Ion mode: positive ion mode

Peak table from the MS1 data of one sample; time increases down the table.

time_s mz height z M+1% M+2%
929 508.486 3.9e1 - - -
929 138.979 2.7e1 - - -
929 494.803 2.6e1 - - -
929 733.434 2.1e1 - - -
929 522.506 5.0e1 - - -
929 566.572 4.9e1 - - -
929 634.631 3.9e1 - - -
929 605.580 3.1e1 - - -
929 690.676 3.0e1 - - -
929 619.595 2.7e1 - - -
929 559.378 1.8e1 - - -
930 383.275 7.7e1 - - -
930 144.985 6.1e1 - - -
930 606.592 5.2e1 - - -
930 182.966 4.6e1 - - -
930 674.658 3.6e1 - - -
930 273.163 1.9e1 - - -
930 578.557 5.9e1 1 50 -
930 548.517 4.4e1 1 55 -
930 526.529 4.2e1 1 54 -
930 534.495 4.1e1 - - -
930 646.630 3.9e1 - - -
930 630.596 3.1e1 - - -
930 537.521 2.7e1 - - -
930 569.584 2.5e1 - - -
930 484.491 2.2e1 - - -
930 666.692 2.2e1 - - -
930 633.612 2.0e1 - - -
930 629.586 1.7e1 - - -
931 564.541 5.9e1 - - -
931 541.211 5.4e1 - - -
931 524.508 4.7e1 - - -
931 510.507 4.1e1 - - -
931 581.587 2.6e1 - - -
931 658.610 2.3e1 - - -
931 539.534 2.1e1 - - -
931 718.716 2.1e1 - - -
931 229.145 2.1e1 - - -
931 441.301 2.0e1 - - -
932 637.643 3.1e1 - - -
932 245.890 2.6e1 - - -
932 601.550 1.7e1 - - -
932 592.576 5.4e1 1 53 -
932 165.991 3.5e1 - - -
932 142.992 3.1e1 - - -
932 567.570 3.0e1 - - -
932 656.606 2.6e1 - - -
932 558.511 2.6e1 - - -
932 645.600 2.4e1 - - -
933 548.522 5.7e1 - - -
933 604.580 5.5e1 - - -
933 186.984 5.4e1 - - -
933 588.544 4.9e1 - - -
933 602.564 4.9e1 - - -
933 618.595 4.8e1 - - -
933 638.642 3.9e1 - - -
933 577.550 3.7e1 - - -
933 704.707 2.3e1 - - -
933 528.551 1.7e1 - - -
933 580.581 6.4e1 - - -
933 562.527 5.2e1 - - -
933 540.544 4.9e1 - - -
933 650.653 4.1e1 - - -
933 560.519 3.3e1 - - -
933 467.289 2.2e1 - - -
933 659.635 1.8e1 - - -
934 520.485 2.9e1 - - -
934 715.194 2.3e1 - - -
934 625.644 2.0e1 - - -
934 531.271 3.4e1 - - -
934 686.655 2.8e1 - - -
934 101.967 1.8e1 - - -
935 594.594 6.3e1 - - -
935 555.572 3.2e1 - - -
935 567.561 3.0e1 - - -
935 523.492 2.3e1 - - -
935 606.590 6.5e1 1 59 -
935 602.555 3.3e1 - - -
935 609.612 3.1e1 - - -
935 635.630 2.5e1 - - -
935 535.496 1.9e1 - - -
935 273.170 1.8e1 - - -
936 590.564 7.2e1 - - -
936 482.468 2.9e1 - - -
936 546.507 2.6e1 - - -
936 678.695 2.4e1 - - -
936 561.514 2.3e1 - - -
936 661.625 1.8e1 - - -
936 538.531 6.1e1 1 43 -
936 646.635 3.7e1 - - -
936 572.521 2.6e1 - - -
936 284.907 2.0e1 - - -
936 229.140 1.8e1 - - -
937 676.671 4.9e1 - - -
937 525.517 2.6e1 - - -
937 532.490 2.6e1 - - -
937 506.460 2.4e1 - - -
937 603.558 2.4e1 - - -
937 716.709 2.1e1 - - -
937 543.568 1.9e1 - - -
937 592.584 5.2e1 - - -
937 508.266 5.2e1 - - -
937 582.594 4.9e1 - - -
937 568.570 4.5e1 - - -
937 610.628 4.3e1 - - -
937 511.499 2.0e1 - - -
937 794.580 1.7e1 - - -
938 140.993 6.2e1 - - -
938 608.606 5.8e1 - - -
938 522.502 4.8e1 - - -
938 623.628 3.1e1 - - -
938 101.008 2.9e1 - - -
938 642.599 2.9e1 - - -
938 245.880 2.7e1 - - -
938 659.620 2.6e1 - - -
938 471.242 2.6e1 - - -
938 653.675 2.4e1 - - -
938 705.482 2.0e1 - - -
938 112.086 1.8e1 - - -
938 617.424 5.3e1 1 40 -
938 644.605 4.1e1 - - -
938 714.679 1.8e1 - - -
939 620.603 6.0e1 1 54 -
939 799.533 5.0e1 1 51 -
939 243.884 4.8e1 - - -
939 637.650 3.0e1 - - -
939 614.574 2.9e1 - - -
939 619.596 2.9e1 - - -
939 597.610 2.5e1 - - -
939 496.490 2.5e1 - - -
939 215.126 2.2e1 - - -
939 144.983 5.3e1 - - -
939 413.270 3.4e1 - - -
939 614.565 3.4e1 - - -
939 611.624 2.2e1 - - -
939 668.607 2.0e1 - - -
939 547.501 1.8e1 - - -
939 102.125 1.7e1 - - -
940 604.573 5.6e1 - - -
940 660.637 4.3e1 - - -
940 607.604 2.9e1 - - -
940 647.626 2.2e1 - - -
940 631.589 2.2e1 - - -
940 575.531 2.1e1 - - -
940 229.138 2.0e1 - - -
940 480.460 1.7e1 - - -
940 679.710 1.7e1 - - -
940 594.585 6.2e1 - - -
940 534.507 5.4e1 - - -
940 498.494 2.7e1 - - -
940 927.236 2.0e1 - - -
941 636.635 4.7e1 - - -
941 660.650 4.0e1 - - -
941 541.546 2.5e1 - - -
941 663.650 2.4e1 - - -
941 675.658 2.2e1 - - -
941 562.531 6.1e1 - - -
941 634.627 5.3e1 - - -
941 510.500 4.2e1 - - -
941 551.536 3.8e1 - - -
941 529.249 3.8e1 - - -
941 553.543 3.2e1 - - -
941 642.589 2.8e1 - - -
941 670.634 2.7e1 - - -
942 548.511 5.0e1 - - -
942 593.579 4.1e1 - - -
942 658.626 3.5e1 - - -
942 581.575 3.4e1 - - -
942 546.499 3.3e1 - - -
942 686.660 2.9e1 - - -
942 523.509 2.7e1 - - -
942 549.522 2.6e1 - - -
942 639.672 2.5e1 - - -
942 632.612 5.2e1 - - -
942 526.524 5.1e1 - - -
942 610.618 4.2e1 - - -
942 337.270 2.5e1 - - -
942 715.192 2.0e1 - - -
943 338.344 5.8e1 1 25 -
943 512.517 3.5e1 - - -
943 532.478 2.8e1 - - -
943 555.562 2.7e1 - - -
943 691.685 2.6e1 - - -
943 643.588 2.1e1 - - -
943 505.245 2.0e1 - - -
943 645.619 1.9e1 - - -
943 592.582 6.7e1 - - -
943 646.626 4.9e1 - - -
943 598.628 2.4e1 - - -
943 384.344 2.1e1 - - -
943 547.486 1.7e1 - - -
944 406.331 6.4e1 - - -
944 618.592 5.2e1 - - -
944 650.654 4.9e1 - - -
944 596.611 4.6e1 - - -
944 678.682 3.7e1 - - -
944 546.492 3.2e1 - - -
944 666.685 2.8e1 - - -
944 453.792 2.3e1 - - -
944 484.479 2.3e1 - - -
944 535.493 2.2e1 - - -
944 523.504 2.1e1 - - -
944 538.530 6.8e1 - - -
944 529.375 4.8e1 - - -
944 638.650 4.4e1 - - -
944 560.515 3.5e1 - - -
944 515.351 2.0e1 - - -
944 685.642 1.8e1 - - -
945 664.671 4.0e1 - - -
945 637.651 2.8e1 - - -
945 647.621 2.5e1 - - -
945 572.516 2.5e1 - - -
945 626.668 2.4e1 - - -
945 714.685 2.3e1 - - -
945 668.611 2.3e1 - - -
945 684.648 2.1e1 - - -
945 441.293 1.8e1 - - -
945 114.016 1.7e1 - - -
945 100.011 3.4e1 - - -
945 496.484 3.1e1 - - -
945 556.568 2.8e1 - - -
945 680.704 2.3e1 - - -
945 927.229 1.9e1 - - -
946 580.576 7.1e1 - - -
946 582.586 4.4e1 - - -
946 630.595 4.3e1 - - -
946 609.607 3.8e1 - - -
946 691.703 1.8e1 - - -
946 102.129 1.8e1 - - -
946 596.599 5.0e1 - - -
946 526.534 4.8e1 1 51 -
946 508.490 3.8e1 - - -
947 652.661 4.3e1 - - -
947 338.340 4.2e1 - - -
947 558.508 2.1e1 - - -
947 541.543 2.0e1 - - -
947 550.533 6.8e1 - - -
947 622.627 6.3e1 - - -
947 536.519 5.6e1 - - -
947 524.523 5.4e1 - - -
947 562.526 5.1e1 - - -
947 563.532 3.3e1 - - -
947 223.990 3.0e1 - - -
947 700.663 2.7e1 - - -
947 963.587 1.9e1 - - -
948 485.342 4.5e1 - - -
948 522.500 4.1e1 - - -
948 534.502 3.7e1 - - -
948 657.625 2.0e1 - - -
948 574.407 1.9e1 - - -
948 679.682 1.9e1 - - -
948 604.586 6.3e1 - - -
948 586.527 3.2e1 - - -
948 686.656 2.6e1 - - -
948 583.600 2.5e1 - - -
948 569.584 2.4e1 - - -
949 552.548 7.6e1 - - -
949 606.595 6.7e1 - - -
949 648.645 5.0e1 1 62 -
949 548.519 4.9e1 - - -
949 616.574 4.6e1 - - -
949 508.477 3.2e1 - - -
949 600.553 3.1e1 - - -
949 568.449 2.8e1 - - -
949 508.272 2.4e1 - - -
949 644.609 4.3e1 - - -
949 595.598 3.3e1 - - -
949 565.549 3.3e1 - - -
949 182.964 3.0e1 - - -
949 629.559 3.0e1 - - -
949 647.630 2.9e1 - - -
949 690.676 2.8e1 - - -
949 689.663 2.0e1 - - -
950 608.603 6.4e1 - - -
950 397.213 5.9e1 1 34 -
950 660.639 4.9e1 - - -
950 406.334 4.1e1 - - -
950 593.575 3.7e1 - - -
950 520.486 3.4e1 - - -
950 549.513 3.4e1 - - -
950 589.538 2.7e1 - - -
950 714.671 2.3e1 - - -
950 508.277 2.3e1 - - -
950 561.523 2.1e1 - - -
950 101.009 1.9e1 - - -
950 963.595 1.9e1 - - -
950 641.566 1.9e1 - - -
950 486.508 1.8e1 - - -
950 636.640 5.9e1 1 61 -
950 607.602 5.1e1 - - -
950 471.246 4.9e1 - - -
950 354.195 3.7e1 - - -
950 673.631 2.3e1 - - -
950 615.559 2.3e1 - - -
951 592.579 7.4e1 - - -
951 568.579 6.7e1 - - -
951 540.548 5.7e1 - - -
951 553.549 3.6e1 - - -
951 542.559 2.3e1 - - -
951 632.611 5.2e1 - - -
951 581.582 4.1e1 - - -
951 605.588 3.5e1 - - -
951 539.543 3.3e1 - - -
951 649.654 3.0e1 - - -
951 677.666 2.7e1 - - -
951 569.591 2.7e1 - - -
952 596.604 5.5e1 - - -
952 522.510 4.6e1 - - -
952 413.273 3.9e1 - - -
952 579.566 3.9e1 - - -
952 575.533 2.7e1 - - -
952 666.697 2.7e1 - - -
952 511.502 2.5e1 - - -
952 115.968 2.2e1 - - -
952 513.517 1.8e1 - - -
952 554.561 6.3e1 - - -
952 648.630 4.9e1 - - -
952 642.587 3.1e1 - - -
952 635.623 3.1e1 - - -
952 524.421 2.6e1 - - -
952 601.539 2.3e1 - - -
952 521.484 2.0e1 - - -
952 691.689 1.8e1 - - -
953 631.598 3.3e1 - - -
953 567.558 3.3e1 - - -
953 704.700 3.2e1 - - -
953 663.648 2.7e1 - - -
953 586.537 2.7e1 - - -
953 712.662 1.8e1 - - -
953 566.566 8.1e1 1 54 -
953 568.574 6.6e1 - - -
953 524.515 6.0e1 - - -
953 526.537 5.4e1 1 26 -
953 610.628 5.0e1 1 57 -
953 593.583 4.9e1 - - -
953 621.606 4.1e1 - - -
953 508.468 3.5e1 - - -
953 498.497 3.1e1 - - -
953 537.511 2.7e1 - - -
953 493.236 1.8e1 - - -
954 630.587 4.7e1 - - -
954 607.593 4.3e1 - - -
954 656.614 3.6e1 - - -
954 628.569 3.6e1 - - -
954 679.684 2.7e1 - - -
954 529.248 2.6e1 - - -
954 706.709 2.4e1 - - -
954 720.731 2.1e1 - - -
954 265.968 1.9e1 - - -
954 158.967 1.8e1 - - -
954 533.488 1.7e1 - - -
954 576.549 7.5e1 1 46 -
954 652.672 3.8e1 - - -
954 674.653 3.7e1 - - -
954 508.477 3.4e1 - - -
954 486.351 2.6e1 - - -
955 711.467 7.2e1 1 39 -
955 676.673 3.9e1 - - -
955 614.559 3.4e1 - - -
955 537.516 3.1e1 - - -
955 142.992 2.3e1 - - -
955 226.953 2.3e1 - - -
955 215.129 2.1e1 - - -
955 650.656 5.4e1 - - -
955 616.574 5.0e1 - - -
955 716.691 2.6e1 - - -
955 572.516 2.5e1 - - -
955 383.275 2.2e1 - - -
955 145.957 2.2e1 - - -
955 671.622 1.8e1 - - -
956 562.535 5.9e1 - - -
956 471.241 3.6e1 - - -
956 690.684 3.5e1 - - -
956 480.390 2.1e1 - - -
956 613.531 2.1e1 - - -
956 783.571 2.0e1 - - -
956 552.541 7.1e1 - - -
956 939.594 5.4e1 - - -
956 574.534 4.9e1 - - -
956 595.595 3.3e1 - - -
956 675.667 3.0e1 - - -
956 539.538 3.0e1 - - -
956 589.549 2.9e1 - - -
956 523.505 2.3e1 - - -
956 709.684 1.8e1 - - -
956 911.520 1.8e1 - - -
957 397.289 6.0e1 - - -
957 524.515 5.0e1 - - -
957 630.598 4.6e1 - - -
957 645.610 2.6e1 - - -
957 708.736 1.7e1 - - -
957 578.564 8.0e1 - - -
957 580.574 7.2e1 - - -
957 932.630 5.4e1 - - -
957 579.564 5.0e1 - - -
957 666.690 3.9e1 - - -
957 600.545 3.0e1 - - -
957 555.568 2.8e1 - - -
957 494.468 2.7e1 - - -
957 625.641 2.6e1 - - -
